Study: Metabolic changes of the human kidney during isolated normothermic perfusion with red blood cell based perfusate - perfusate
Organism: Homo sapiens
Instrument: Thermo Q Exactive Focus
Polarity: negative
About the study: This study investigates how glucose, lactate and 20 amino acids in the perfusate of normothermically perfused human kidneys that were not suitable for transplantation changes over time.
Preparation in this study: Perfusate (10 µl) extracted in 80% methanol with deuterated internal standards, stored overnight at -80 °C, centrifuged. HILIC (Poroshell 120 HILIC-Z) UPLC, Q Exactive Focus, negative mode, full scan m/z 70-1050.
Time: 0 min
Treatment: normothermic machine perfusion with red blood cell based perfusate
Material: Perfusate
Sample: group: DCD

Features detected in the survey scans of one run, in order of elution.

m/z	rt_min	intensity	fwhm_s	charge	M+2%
375.058	8.37	5.6e4	30	-	-
476.143	8.37	3.4e4	33	-	-
172.070	8.38	6.9e4	7	-	-
561.201	8.38	6.4e4	18	1	-
560.205	8.38	3.5e4	12	-	-
125.900	8.38	3.2e4	8	-	-
353.144	8.39	3.6e4	8	-	-
181.008	8.39	8.2e4	7	-	-
336.081	8.40	3.3e4	12	-	-
181.135	8.40	6.9e4	4	-	-
243.015	8.41	3.0e4	9	-	-
181.005	8.42	7.0e4	2	-	-
365.120	8.42	1.8e5	9	1	-
267.059	8.43	7.1e4	9	-	-
389.117	8.43	3.6e4	7	-	-
186.053	8.43	3.2e4	7	-	-
284.982	8.44	1.0e5	8	-	-
472.142	8.44	6.4e4	12	1	-
125.900	8.47	3.7e4	11	-	-
71.014	8.49	7.5e4	1	-	-
119.070	8.49	3.7e4	5	-	-
475.110	8.52	3.2e4	18	-	-
71.014	8.53	6.6e4	9	-	-
284.049	8.53	1.4e5	73	-	-
135.895	8.54	1.3e5	1	-	-
98.967	8.54	1.1e5	1	-	-
132.900	8.54	7.2e4	1	-	-
169.834	8.54	4.9e4	3	-	-
137.892	8.54	3.7e4	1	-	-
286.048	8.54	2.9e4	20	-	-
191.031	8.55	5.4e4	9	-	-
140.986	8.56	8.5e4	19	-	-
173.045	8.57	5.4e4	10	-	-
180.957	8.57	3.4e4	61	-	-
119.001	8.58	3.3e4	6	-	-
305.100	8.59	5.8e4	31	-	-
348.040	8.59	4.8e4	29	-	-
346.993	8.61	3.8e4	11	-	-
119.070	8.63	3.5e4	8	-	-
129.019	8.63	8.4e4	3	-	-
125.900	8.64	3.9e4	9	-	-
187.072	8.66	1.7e5	16	1	-
119.000	8.66	3.5e4	13	-	-
125.900	8.67	3.6e4	3	-	-
171.077	8.68	5.4e4	29	-	-
129.019	8.71	8.5e4	26	-	-
248.052	8.72	5.3e4	7	-	-
207.038	8.72	3.7e4	10	-	-
186.017	8.72	3.5e4	26	-	-
270.034	8.73	7.9e4	9	-	-
125.900	8.73	3.4e4	2	-	-
215.067	8.75	3.9e4	2	-	-
125.900	8.77	4.0e4	5	-	-
119.070	8.79	3.5e4	11	-	-
213.004	8.80	4.2e4	73	-	-
119.070	8.84	3.5e4	5	-	-
125.900	8.84	3.2e4	8	-	-
140.986	8.85	8.6e4	20	-	-
287.082	8.86	8.6e4	31	-	-
201.113	8.86	4.6e4	21	-	-
214.047	8.86	4.5e4	92	-	-
96.986	8.87	6.1e4	5	-	-
155.874	8.87	4.2e4	100	-	-
203.082	8.89	2.0e5	14	1	-
415.121	8.92	3.6e4	12	-	-
125.900	8.93	3.5e4	5	-	-
287.081	8.94	9.0e4	20	-	-
308.098	8.95	1.2e5	12	1	-
227.960	8.95	9.5e4	13	-	-
362.016	8.95	4.4e4	18	-	-
306.130	8.95	4.1e4	39	-	-
240.871	8.95	3.1e4	66	-	-
210.038	8.95	2.9e4	12	-	-
310.114	8.96	2.5e5	13	1	-
191.031	8.97	5.9e4	13	-	-
196.903	8.97	3.4e4	46	-	-
140.986	8.97	9.0e4	5	-	-
119.000	9.00	3.8e4	20	-	-
140.986	9.02	8.9e4	3	-	-
213.013	9.03	5.2e4	13	-	-
138.987	9.04	3.0e4	68	-	-
169.834	9.08	4.4e4	27	-	-
167.837	9.08	3.3e4	17	-	-
119.070	9.08	3.7e4	10	-	-
140.986	9.10	9.3e4	8	-	-
154.965	9.11	2.0e5	13	-	-
114.020	9.12	3.8e4	113	-	-
217.878	9.14	5.0e4	23	-	-
245.895	9.14	3.8e4	16	-	-
216.880	9.14	3.3e4	17	-	-
190.859	9.14	8.8e4	25	-	-
125.900	9.15	3.5e4	8	-	-
119.070	9.16	3.8e4	3	-	-
243.899	9.17	9.2e4	19	-	-
96.986	9.18	5.3e4	6	-	-
140.986	9.18	9.5e4	4	-	-
243.135	9.18	6.3e4	46	-	-
192.856	9.18	5.5e4	20	-	-
119.000	9.18	4.1e4	5	-	-
292.115	9.24	1.0e5	32	-	-
287.081	9.24	8.0e4	4	-	-
214.022	9.24	4.6e4	61	-	-
119.000	9.25	3.9e4	7	-	-
140.986	9.27	9.5e4	8	-	-
367.135	9.27	5.1e4	11	-	-
141.067	9.31	6.5e4	16	-	-
209.041	9.32	4.2e4	35	-	-
96.986	9.35	5.5e4	17	-	-
270.034	9.38	8.0e4	20	-	-
119.000	9.38	4.1e4	6	-	-
119.069	9.45	3.8e4	7	-	-
119.001	9.47	3.7e4	6	-	-
180.066	9.48	2.7e5	16	-	-
96.986	9.48	4.5e4	2	-	-
119.069	9.48	4.2e4	3	-	-
119.000	9.50	3.8e4	6	-	-
283.078	9.51	3.4e4	72	-	-
328.124	9.51	4.4e4	48	-	-
229.119	9.52	2.4e5	49	-	-
140.986	9.53	8.5e4	4	-	-
288.986	9.55	3.1e4	64	-	-
332.084	9.59	2.4e5	82	-	-
304.078	9.60	6.9e4	122	-	-
218.103	9.60	3.2e4	41	-	-
140.986	9.61	9.6e4	4	-	-
130.957	9.61	3.5e4	71	-	-
91.003	9.61	5.2e4	46	-	-
187.097	9.62	2.7e5	11	1	-
119.001	9.62	4.0e4	6	-	-
157.976	9.64	5.2e4	86	-	-
119.069	9.64	4.3e4	3	-	-
140.986	9.66	9.6e4	3	-	-
114.056	9.68	2.3e5	15	-	-
142.975	9.73	3.0e4	47	-	-
220.971	9.74	7.1e4	89	-	-
118.999	9.74	4.6e4	5	-	-
140.971	9.74	3.2e4	5	-	-
171.077	9.75	3.4e4	15	-	-
347.996	9.76	3.2e4	14	-	-
173.957	9.78	4.4e4	50	-	-
346.992	9.79	2.6e5	17	-	-
160.061	9.79	7.0e4	94	-	-
103.040	9.80	1.4e5	118	-	-
119.070	9.80	4.3e4	10	-	-
119.947	9.80	3.5e4	61	-	-
213.013	9.81	6.2e4	45	-	-
154.947	9.82	5.1e4	100	-	-
135.030	9.83	7.5e4	8	-	-
143.991	9.83	4.3e4	43	-	-
140.972	9.83	3.1e4	6	-	-
140.986	9.84	8.4e4	2	-	-
96.986	9.85	5.1e4	13	-	-
119.001	9.86	4.0e4	6	-	-
101.981	9.88	4.3e4	40	-	-
158.989	9.88	3.6e4	57	-	-
232.979	9.90	7.9e4	97	-	-
450.085	9.90	5.5e4	67	1	-
223.020	9.91	1.3e5	47	-	-
135.030	9.91	1.1e5	5	-	-
224.096	9.91	6.8e4	156	-	-
116.035	9.91	6.7e4	72	-	-
144.975	9.91	3.7e4	78	-	-
332.047	9.92	3.4e4	57	-	-
428.103	9.95	1.5e5	99	-	-
181.009	9.95	8.2e4	83	-	-
135.030	9.96	1.2e5	3	-	-
176.983	9.97	7.4e4	97	-	-
153.992	9.97	4.5e4	269	-	-
143.021	9.97	1.1e5	94	-	-
201.025	9.97	6.4e4	52	-	-
141.061	9.99	3.4e4	17	-	-
189.997	10.00	8.7e4	19	-	-
96.986	10.00	4.5e4	10	-	-
119.000	10.03	4.5e4	3	-	-
103.040	10.04	1.4e5	106	-	-
187.072	10.04	1.3e5	31	-	-
135.030	10.06	1.4e5	7	-	-
145.098	10.06	1.3e5	142	-	-
235.973	10.08	2.2e5	65	-	-
217.003	10.08	1.1e5	57	-	-
149.045	10.08	4.6e4	57	-	-
119.001	10.08	4.6e4	9	-	-
124.025	10.08	3.4e4	23	-	-
236.971	10.10	1.3e5	67	-	-
123.027	10.10	3.4e4	3	-	-
392.042	10.10	3.2e4	81	-	-
135.030	10.19	1.2e5	2	-	-
172.061	10.19	3.3e4	52	-	-
127.076	10.19	3.0e4	24	-	-
119.069	10.20	4.5e4	13	-	-
248.989	10.23	3.2e4	77	-	-
171.066	10.25	1.9e5	29	-	-
158.046	10.25	1.3e5	68	-	-
187.097	10.25	1.1e5	21	1	-
144.030	10.25	4.5e4	54	-	-
122.033	10.25	4.0e4	7	-	-
135.030	10.26	1.3e5	5	-	-
154.965	10.34	2.1e5	13	-	-
119.069	10.34	4.6e4	7	-	-
119.001	10.36	4.5e4	2	-	-
